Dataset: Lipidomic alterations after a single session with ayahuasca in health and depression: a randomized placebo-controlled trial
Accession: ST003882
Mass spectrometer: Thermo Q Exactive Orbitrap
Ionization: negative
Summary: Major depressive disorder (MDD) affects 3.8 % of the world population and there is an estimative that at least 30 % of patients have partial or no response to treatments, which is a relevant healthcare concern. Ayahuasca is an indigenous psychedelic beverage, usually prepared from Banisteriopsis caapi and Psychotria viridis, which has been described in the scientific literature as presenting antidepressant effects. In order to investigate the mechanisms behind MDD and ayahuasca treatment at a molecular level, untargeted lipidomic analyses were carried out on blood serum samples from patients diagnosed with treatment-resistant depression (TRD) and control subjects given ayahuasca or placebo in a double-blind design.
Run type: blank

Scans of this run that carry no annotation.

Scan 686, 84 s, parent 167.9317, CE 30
strong (>30%): 61.9883 82.9541
medium (5-30%): 76.9700 84.9512 149.0094
weak (<5%): 125.0971

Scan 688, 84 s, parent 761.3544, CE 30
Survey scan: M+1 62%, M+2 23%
strong (>30%): 59.0138
medium (5-30%): 227.1079

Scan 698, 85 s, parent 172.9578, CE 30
strong (>30%): 154.9473
medium (5-30%): 155.9468 172.9578

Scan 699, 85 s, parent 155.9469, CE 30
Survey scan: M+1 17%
strong (>30%): 59.0138

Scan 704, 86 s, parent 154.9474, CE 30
strong (>30%): 59.0138 154.9473

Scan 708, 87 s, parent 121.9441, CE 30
strong (>30%): 61.9883
medium (5-30%): 93.0345

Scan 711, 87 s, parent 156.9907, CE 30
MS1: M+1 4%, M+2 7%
strong (>30%): 59.0138
medium (5-30%): 154.9473

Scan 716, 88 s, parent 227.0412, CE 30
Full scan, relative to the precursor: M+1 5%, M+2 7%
strong (>30%): 59.0138
weak (<5%): 167.0199

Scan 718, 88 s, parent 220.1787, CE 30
strong (>30%): 220.1786
medium (5-30%): 59.0138 154.9474 172.9574
weak (<5%): 61.9881 123.9018 178.9854

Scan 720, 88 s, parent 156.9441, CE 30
strong (>30%): 59.0138
medium (5-30%): 154.9472

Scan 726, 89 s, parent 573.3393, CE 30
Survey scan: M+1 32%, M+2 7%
strong (>30%): 59.0138
medium (5-30%): 227.1290

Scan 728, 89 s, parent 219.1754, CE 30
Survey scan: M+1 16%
strong (>30%): 219.1752
medium (5-30%): 59.0138
weak (<5%): 60.0170 154.9473 156.9444 172.9582 174.9921 175.9956 217.0031
